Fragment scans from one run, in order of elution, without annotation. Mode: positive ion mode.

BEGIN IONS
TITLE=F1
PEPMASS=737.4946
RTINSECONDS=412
735.4876 100
737.4953 12
END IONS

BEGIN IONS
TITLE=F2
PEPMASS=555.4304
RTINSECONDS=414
89.0569 2
133.0839 3
255.2309 100
256.2349 19
257.2399 3
537.4004 16
538.4055 5
555.4290 8
END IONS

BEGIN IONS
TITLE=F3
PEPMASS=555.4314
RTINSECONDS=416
89.0573 3
133.0858 3
177.1077 2
255.2310 100
256.2335 16
537.4002 16
538.4042 5
553.3362 5
555.4288 8
END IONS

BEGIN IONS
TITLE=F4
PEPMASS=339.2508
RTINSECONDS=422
76.0369 8
83.0472 6
95.0860 5
131.0821 4
132.0750 5
135.1113 6
161.1245 5
163.1491 6
245.2169 5
257.1408 7
268.3008 8
269.2984 6
296.3315 8
319.2242 11
321.2907 4
322.3173 7
323.2853 7
336.3752 4
337.1026 5
337.3118 9
339.2509 100
END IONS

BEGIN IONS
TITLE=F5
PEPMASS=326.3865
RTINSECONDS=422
81.0652 17
83.0869 51
85.0637 28
97.1002 24
123.1087 21
129.0519 12
135.1116 37
149.0942 22
179.1479 21
186.2004 12
191.0754 12
278.2102 12
307.2001 27
310.3083 100
324.2495 15
END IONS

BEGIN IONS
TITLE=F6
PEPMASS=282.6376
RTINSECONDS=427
84.0846 7
113.1340 10
183.0751 8
206.0858 16
215.1016 16
221.1018 8
222.1131 21
226.0987 8
229.1236 8
231.1205 7
236.1276 12
241.1221 21
242.1275 24
242.2798 7
243.1250 30
250.1275 21
251.7502 6
252.1259 100
253.2512 8
254.0996 8
258.0794 6
260.1335 7
262.2109 6
263.1377 7
263.2437 10
264.1269 32
265.2816 7
281.1342 12
END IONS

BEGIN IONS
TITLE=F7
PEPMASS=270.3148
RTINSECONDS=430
79.0361 5
83.0833 3
85.0974 4
89.0581 6
95.0642 4
109.0955 5
163.1489 3
175.1478 3
209.1975 3
233.2250 4
251.1943 4
270.3160 100
END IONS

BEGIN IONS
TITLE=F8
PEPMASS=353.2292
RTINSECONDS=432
100.0607 7
102.0420 5
109.0985 5
125.0741 4
131.0935 7
161.0930 5
161.1272 8
179.0630 5
207.1762 6
214.1866 7
217.1909 5
220.1642 6
233.2182 4
291.2276 4
295.1461 5
297.1884 5
310.3123 6
313.2915 11
315.2981 4
331.3018 16
331.3322 7
332.3103 4
351.0885 6
351.2348 13
351.2615 8
353.2305 100
END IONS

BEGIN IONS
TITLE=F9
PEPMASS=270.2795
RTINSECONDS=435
87.0809 6
137.0934 7
152.1523 6
189.1129 5
228.2273 13
248.2941 5
270.2795 100
END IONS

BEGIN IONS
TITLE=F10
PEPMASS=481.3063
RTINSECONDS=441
77.8752 3
85.0980 3
87.0420 3
89.0585 13
90.0624 2
109.0012 2
117.1094 3
120.0828 2
133.0817 4
136.1003 2
173.0868 4
177.1148 3
188.0822 2
207.0524 3
239.2292 2
265.1656 3
274.1786 3
283.2610 68
283.7021 3
284.2302 3
284.2655 14
285.2498 3
289.1626 3
298.9523 3
306.2722 3
478.3401 3
479.3373 8
481.3057 100
END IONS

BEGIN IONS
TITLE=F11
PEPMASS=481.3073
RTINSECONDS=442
81.0314 3
85.0998 3
89.0607 6
122.0782 3
123.1186 2
133.0809 5
144.0918 3
148.1227 3
155.0975 6
167.0926 2
168.1037 2
175.1006 2
177.1113 4
224.1612 3
233.1699 2
273.7308 2
283.2207 3
283.2632 42
284.2690 9
345.3205 3
351.1922 4
373.7607 3
375.3599 2
416.2710 2
471.3087 2
479.3287 8
479.5714 2
481.3082 100
END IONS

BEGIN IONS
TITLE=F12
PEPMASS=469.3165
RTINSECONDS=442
89.0611 8
133.0811 8
136.0107 4
137.1273 5
159.1028 5
164.0318 4
177.0630 5
188.0689 6
205.0926 11
208.1386 6
239.1494 7
242.2644 5
283.2630 26
285.2629 4
297.7821 4
322.3069 5
328.8150 5
340.2086 9
352.2212 5
448.0288 4
449.3487 4
449.7946 4
463.2572 6
466.3999 4
466.5473 9
467.3150 7
467.3843 6
469.3141 100
END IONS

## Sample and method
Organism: Homo sapiens
Instrument: maXis impact HD
Extract: 90% ethanol-water
Material: stool (fecal swab)
Method: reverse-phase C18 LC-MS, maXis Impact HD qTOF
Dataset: American Gut Phase 1 - Metabolomics
Tags: human, stool, fecal, metabolome
Repository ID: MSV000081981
